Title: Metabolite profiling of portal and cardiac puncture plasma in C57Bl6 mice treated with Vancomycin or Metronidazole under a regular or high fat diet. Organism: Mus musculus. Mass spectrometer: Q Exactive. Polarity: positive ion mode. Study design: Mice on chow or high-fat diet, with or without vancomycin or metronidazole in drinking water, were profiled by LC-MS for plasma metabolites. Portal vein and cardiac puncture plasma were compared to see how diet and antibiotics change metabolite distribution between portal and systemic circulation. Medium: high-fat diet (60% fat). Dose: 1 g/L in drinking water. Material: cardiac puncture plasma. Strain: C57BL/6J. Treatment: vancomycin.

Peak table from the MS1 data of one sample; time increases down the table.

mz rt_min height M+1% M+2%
737.853 7.43 2.6e5 - -
304.057 7.43 2.2e5 - -
157.083 7.43 2.1e5 - -
158.956 7.44 5.7e5 - -
176.973 7.45 1.8e5 - -
698.428 7.45 1.7e5 - -
630.442 7.46 4.5e5 42 -
608.461 7.46 2.5e5 - -
343.067 7.47 2.1e5 - -
168.037 7.47 2.0e5 - -
321.085 7.47 2.7e5 - -
104.106 7.48 1.3e6 - -
217.103 7.48 6.1e5 - -
299.104 7.48 5.0e5 - -
164.067 7.48 1.9e5 - -
173.077 7.48 8.0e5 11 -
118.085 7.49 1.4e6 - -
146.979 7.49 2.7e5 - -
145.108 7.50 2.4e6 8 -
104.106 7.51 2.3e6 - -
72.080 7.51 2.3e6 - -
569.971 7.51 1.8e5 - -
423.734 7.51 1.8e5 42 -
170.099 7.52 1.8e6 - -
421.256 7.52 9.2e5 45 -
366.010 7.52 5.2e5 8 -
433.997 7.52 4.7e5 11 -
142.085 7.52 4.4e5 - -
501.984 7.52 3.8e5 14 -
379.246 7.52 2.8e5 - -
261.142 7.53 4.1e5 14 -
505.070 7.53 1.8e5 - -
230.036 7.53 1.4e6 8 -
437.083 7.53 2.6e5 - -
369.096 7.53 1.2e6 14 -
301.109 7.53 8.9e5 12 -
602.412 7.53 4.7e5 26 -
222.147 7.53 4.2e5 17 -
306.073 7.54 6.6e5 9 -
440.169 7.54 2.9e5 20 -
123.055 7.54 2.0e5 - -
141.065 7.54 1.6e6 6 -
580.430 7.54 8.9e5 38 7
377.146 7.55 4.9e5 15 -
758.562 7.55 3.1e5 43 -
174.123 7.55 2.7e5 - -
448.219 7.55 2.2e5 27 -
119.083 7.55 2.0e5 - -
130.085 7.55 5.8e5 - -
125.129 7.55 5.5e5 - -
572.367 7.55 4.7e5 35 -
148.096 7.55 4.7e5 - -
309.159 7.55 4.3e5 11 -
238.086 7.55 3.7e5 6 -
178.023 7.55 1.8e5 - -
786.593 7.56 2.4e5 - -
592.331 7.57 2.6e5 33 -
130.085 7.57 5.7e5 - -
578.414 7.57 2.9e5 - -
118.122 7.59 1.4e6 7 -
151.096 7.59 2.9e5 - -
167.153 7.59 2.6e5 - -
140.999 7.59 3.1e5 - -
402.169 7.60 1.2e6 19 -
470.157 7.60 3.6e5 18 -
145.169 7.60 1.8e5 - -
463.269 7.60 1.7e5 - -
658.304 7.60 4.1e5 42 -
737.385 7.60 2.0e5 37 -
538.144 7.60 1.8e5 - -
89.550 7.61 1.8e5 - -
548.369 7.61 5.3e5 - -
260.184 7.61 1.2e6 16 -
614.335 7.61 3.7e5 32 -
90.976 7.62 2.8e6 - -
132.101 7.62 1.4e6 7 -
574.380 7.62 7.1e5 30 -
173.020 7.62 5.9e5 - -
245.074 7.62 5.6e5 14 -
72.080 7.62 4.6e5 - -
143.153 7.62 4.0e5 - -
103.130 7.62 3.2e5 - -
549.372 7.62 2.2e5 - -
232.916 7.62 1.9e5 - -
216.983 7.62 1.7e5 - -
634.304 7.63 5.2e5 42 -
195.122 7.63 4.6e5 - -
130.122 7.63 3.4e5 - -
195.002 7.63 2.7e5 - -
142.085 7.63 2.6e5 - -
88.112 7.63 1.8e5 - -
173.200 7.63 2.2e5 - -
164.929 7.64 5.9e5 - -
142.947 7.64 9.3e5 - -
184.072 7.64 4.2e5 5 -
139.122 7.64 2.3e5 - -
162.075 7.65 2.1e6 7 1
144.981 7.65 4.7e5 - -
612.319 7.65 1.7e5 42 -
396.161 7.65 4.3e5 16 -
400.107 7.65 2.4e5 - -
144.065 7.65 2.0e5 - -
106.086 7.65 1.7e5 - -
242.924 7.65 7.0e5 3 7
180.903 7.65 4.9e5 - -
443.269 7.65 3.8e5 50 -
590.354 7.65 3.2e5 28 -
650.278 7.65 2.6e5 41 -
128.106 7.65 1.8e5 - -
538.384 7.66 1.5e6 29 7
550.384 7.66 1.2e6 26 -
158.921 7.66 5.6e5 - -
572.366 7.66 3.2e5 32 -
174.937 7.66 2.4e5 - -
401.259 7.66 2.0e5 39 -
584.288 7.66 1.8e5 58 -
258.897 7.67 1.3e6 5 16
196.877 7.67 7.6e5 - -
106.950 7.67 6.0e5 - -
342.858 7.67 3.4e5 - -
280.837 7.67 2.9e5 - -
510.352 7.67 2.6e5 22 -
174.895 7.68 1.5e6 - -
576.338 7.68 5.9e5 34 4
588.338 7.68 4.9e5 37 -
426.819 7.68 3.7e5 - -
189.051 7.68 3.2e5 - -
277.103 7.68 1.9e5 - -
190.911 7.68 2.7e6 2 -
212.850 7.68 2.0e6 - -
123.927 7.68 5.3e5 - -
233.077 7.68 3.8e5 - -
453.734 7.68 3.2e5 51 -
510.781 7.68 3.1e5 - -
176.893 7.68 2.1e5 - -
214.849 7.69 4.7e5 - -
364.798 7.69 1.9e5 - -
358.832 7.69 1.4e6 6 30
442.793 7.70 1.6e6 5 38
291.848 7.70 1.1e6 - -
192.909 7.70 4.7e5 - -
296.811 7.70 4.4e5 - -
794.608 7.70 3.5e5 - -
612.711 7.70 3.4e5 - -
464.198 7.70 3.0e5 50 -
778.633 7.70 2.5e5 - -
696.672 7.70 2.1e5 - -
526.754 7.70 1.1e6 10 42
252.044 7.70 1.1e6 - -
710.647 7.70 6.5e5 14 68
610.713 7.70 5.5e5 - -
694.673 7.70 3.6e5 - -
380.771 7.70 3.6e5 - -
462.763 7.70 3.4e5 - -
374.806 7.70 2.5e6 7 37
79.989 7.70 4.0e5 - -
626.687 7.71 9.7e5 12 60
126.920 7.71 4.5e5 - -
546.724 7.71 3.7e5 - -
796.606 7.71 2.8e5 - -
105.110 7.71 1.4e6 - -
690.250 7.71 6.1e5 36 -
774.211 7.71 2.1e5 - -
166.950 7.71 2.0e5 - -
565.324 7.72 1.4e6 12 -
560.290 7.72 6.9e5 30 -
726.212 7.72 5.0e5 30 -
210.881 7.72 4.4e5 - -
730.243 7.72 2.1e6 33 25
798.229 7.72 2.2e5 - -
71.808 7.72 1.7e5 - -
642.251 7.73 1.6e6 30 12
570.342 7.73 5.0e5 - -
254.159 7.73 3.0e5 - -
586.324 7.73 4.1e5 33 -
649.284 7.73 3.8e5 - -
631.313 7.73 3.3e5 45 -
86.096 7.74 1.7e6 - -
548.369 7.74 4.6e5 47 -
506.360 7.74 2.3e5 - -
130.122 7.74 2.2e5 - -
618.251 7.74 7.7e5 - -
714.269 7.74 5.5e5 26 -
184.072 7.74 4.9e5 - -
363.897 7.74 4.8e5 - -
667.254 7.74 4.3e5 - -
750.210 7.74 3.7e5 43 33
585.292 7.74 2.7e5 - -
207.205 7.74 2.5e5 - -
702.212 7.74 2.2e5 - -
630.309 7.74 1.2e6 - -
131.090 7.74 3.3e5 - -
347.923 7.74 2.8e5 - -
130.049 7.75 4.8e5 - -
261.926 7.75 3.1e5 - -
247.127 7.75 2.2e5 - -
447.858 7.75 2.1e5 - -
734.238 7.75 2.1e5 - -
584.306 7.75 1.6e6 32 -
666.252 7.75 1.1e6 - -
223.971 7.75 7.0e5 - -
279.936 7.75 6.8e5 - -
645.271 7.75 2.6e5 - -
719.334 7.75 2.5e5 - -
668.249 7.75 2.0e5 - -
619.255 7.75 1.8e5 - -
345.887 7.75 1.7e5 - -
710.238 7.75 1.7e5 - -
330.109 7.76 2.4e5 - -
556.276 7.76 2.0e5 - -
650.278 7.76 5.0e5 29 -
179.981 7.76 3.0e5 - -
245.952 7.76 2.0e5 - -
102.127 7.77 2.6e6 - -
566.317 7.77 1.6e6 30 -
180.002 7.77 1.5e6 - -
644.268 7.77 7.4e5 - -
130.049 7.77 6.5e5 - -
263.963 7.77 2.4e5 - -
84.044 7.77 1.9e5 - -
728.226 7.77 1.7e5 - -
102.054 7.77 1.3e6 - -
104.070 7.77 6.8e5 - -
207.997 7.78 2.7e5 - -
164.028 7.78 2.3e5 - -
628.294 7.78 4.6e5 34 -
548.308 7.78 1.6e6 25 7
532.335 7.78 2.9e5 - -
158.921 7.78 2.2e5 - -
102.127 7.79 3.0e6 - -
580.275 7.79 2.3e5 22 -
532.277 7.79 2.4e5 26 -
130.086 7.80 4.0e5 - -
144.981 7.80 2.9e5 - -
376.205 7.80 2.6e5 - -
282.117 7.80 1.8e5 - -
150.112 7.81 3.8e5 - -
626.277 7.81 5.1e5 32 -
102.127 7.82 2.7e6 - -
561.293 7.82 3.8e5 - -
86.096 7.82 1.0e6 8 -
165.987 7.82 7.5e5 - -
181.960 7.82 5.8e5 - -
246.168 7.82 1.1e6 12 -
508.337 7.82 6.3e5 - -
88.039 7.82 4.5e5 - -
130.082 7.82 2.5e5 - -
128.106 7.82 2.4e5 - -
610.304 7.82 2.3e5 33 -
423.272 7.82 2.1e5 - -
270.579 7.82 2.0e5 - -
560.290 7.83 1.2e6 - -
537.294 7.83 5.5e5 22 -
150.013 7.83 4.3e5 - -
465.784 7.83 1.9e5 - -
510.389 7.83 4.3e5 40 -
391.281 7.83 3.1e5 - -
86.096 7.85 9.9e5 - -
465.283 7.85 5.1e5 - -
509.340 7.85 2.1e5 - -
124.333 7.85 1.8e5 - -
602.279 7.86 6.5e5 - -
478.325 7.86 5.7e5 - -
497.310 7.86 4.0e5 - -
502.326 7.86 2.4e5 - -
318.189 7.86 2.4e5 - -
124.082 7.86 7.9e5 - -
599.435 7.86 2.1e5 - -
160.023 7.86 2.0e5 - -
777.980 7.86 1.9e5 78 -
540.362 7.87 8.8e5 36 -
245.148 7.87 2.1e5 - -
556.276 7.87 1.8e5 - -
116.106 7.87 2.6e5 - -
766.482 7.87 2.1e5 - -
765.979 7.88 2.1e5 - -
603.282 7.88 1.9e5 - -
120.101 7.89 1.5e6 7 -
508.373 7.89 1.0e6 30 -
586.305 7.89 5.1e5 35 -
90.976 7.91 3.6e5 - -
189.051 7.91 1.9e5 - -
482.321 7.92 1.4e6 26 5
84.911 7.92 1.9e5 - -
149.992 7.93 1.4e6 - -
134.018 7.93 2.5e6 - -
532.277 7.93 1.7e6 29 -
520.277 7.93 5.6e5 25 8
516.303 7.94 1.1e6 29 -
504.303 7.94 4.1e5 25 -
645.320 7.94 2.8e5 30 14
629.346 7.94 6.4e5 - -
522.353 7.94 3.2e5 - -
627.330 7.94 2.4e5 28 -
492.213 7.94 2.0e5 30 -
165.966 7.95 1.3e6 5 -
344.981 7.95 2.9e5 - -
492.306 7.95 2.6e5 30 -
388.023 7.95 1.9e5 - -
421.256 7.95 1.7e5 - -
91.058 7.95 1.4e6 - -
372.049 7.95 8.0e5 12 -
329.007 7.95 7.3e5 9 7
646.119 7.95 2.1e5 9 -
551.066 7.95 1.8e5 - -
356.075 7.96 1.5e6 10 1
467.105 7.96 2.6e5 16 -
689.160 7.96 1.7e5 26 -
149.992 7.96 2.2e6 - -
91.058 7.96 1.4e6 - -
504.339 7.96 1.4e6 26 5
520.313 7.96 1.1e6 26 -
313.033 7.96 7.1e5 7 -
261.020 7.96 4.9e5 9 -
562.323 7.96 3.9e5 - -
535.092 7.96 2.5e5 17 -
758.562 7.96 2.3e5 - -
167.964 7.96 2.2e5 - -
630.349 7.96 1.9e5 - -
786.593 7.96 1.9e5 65 28
653.346 7.96 1.8e5 37 -
131.081 7.96 1.7e5 - -
245.047 7.96 6.6e5 7 -
615.367 7.96 4.3e5 31 -
578.133 7.96 2.3e5 24 -
546.350 7.97 3.9e5 29 -
370.049 7.97 2.6e5 6 -
348.067 7.97 1.7e6 11 -
468.305 7.98 2.1e6 24 5
490.287 7.98 1.0e6 26 -
601.315 7.98 2.2e5 - -
202.117 7.98 1.2e6 9 -
506.261 7.98 1.0e6 25 7
534.313 7.98 3.8e5 27 -
156.016 7.98 2.7e5 - -
512.332 7.99 6.6e5 28 6
474.288 7.99 2.5e5 56 -
550.287 7.99 4.2e5 30 8
114.091 8.00 6.0e5 - -
132.065 8.00 5.5e5 - -
143.153 8.00 3.9e5 - -
445.285 8.00 1.7e5 45 -
355.279 8.00 1.5e6 19 2
131.117 8.00 6.6e5 8 -
118.060 8.00 5.2e5 - -
487.296 8.00 3.5e5 48 -
114.091 8.02 1.2e6 7 -
106.086 8.02 3.5e5 - -
133.060 8.03 6.7e5 - -
304.173 8.03 3.9e5 14 -
217.103 8.03 2.1e5 - -
75.099 8.03 5.7e5 - -
143.117 8.04 6.2e5 - -
126.091 8.05 3.8e5 9 -
233.677 8.05 2.7e5 23 -
334.257 8.05 8.3e5 20 -
270.108 8.05 3.9e5 13 -
254.134 8.05 4.4e5 12 -
429.243 8.05 2.5e5 22 -
167.633 8.05 2.4e5 - -
114.091 8.06 6.3e5 - -
171.184 8.06 5.4e5 - -
204.675 8.06 3.0e5 - -
146.979 8.07 3.4e5 - -
391.120 8.08 3.4e5 - -
558.292 8.08 2.9e5 32 -
562.323 8.08 2.3e5 32 -
418.294 8.08 2.1e5 45 -
534.293 8.08 7.5e5 26 9
354.137 8.08 4.4e5 17 -
135.976 8.08 2.9e5 - -
542.319 8.08 2.6e5 28 -
120.002 8.09 9.2e5 3 -
192.998 8.09 7.8e5 4 7
208.971 8.09 3.6e5 - -
155.042 8.09 1.8e6 5 -
177.024 8.09 9.4e5 6 -
171.016 8.09 8.5e5 6 8
87.055 8.09 3.9e5 - -
633.318 8.09 2.8e5 76 -
655.300 8.09 2.5e5 74 -
152.067 8.09 1.8e5 - -
647.313 8.09 5.8e5 66 -
75.099 8.09 5.4e5 - -
625.331 8.09 4.3e5 76 -
658.304 8.09 3.2e5 74 -
614.340 8.09 2.3e5 85 -
644.309 8.09 2.2e5 75 -
116.033 8.09 2.0e5 - -
213.037 8.09 1.7e5 - -
427.300 8.10 4.9e5 47 -
636.322 8.10 3.5e5 67 -
546.350 8.10 2.2e5 33 -
76.075 8.13 2.1e6 - -
345.136 8.13 1.7e6 17 5
348.745 8.13 2.2e5 - -
496.301 8.14 4.9e5 45 -
167.012 8.14 2.2e5 - -
173.077 8.15 3.2e5 8 -
151.143 8.16 9.5e5 7 -
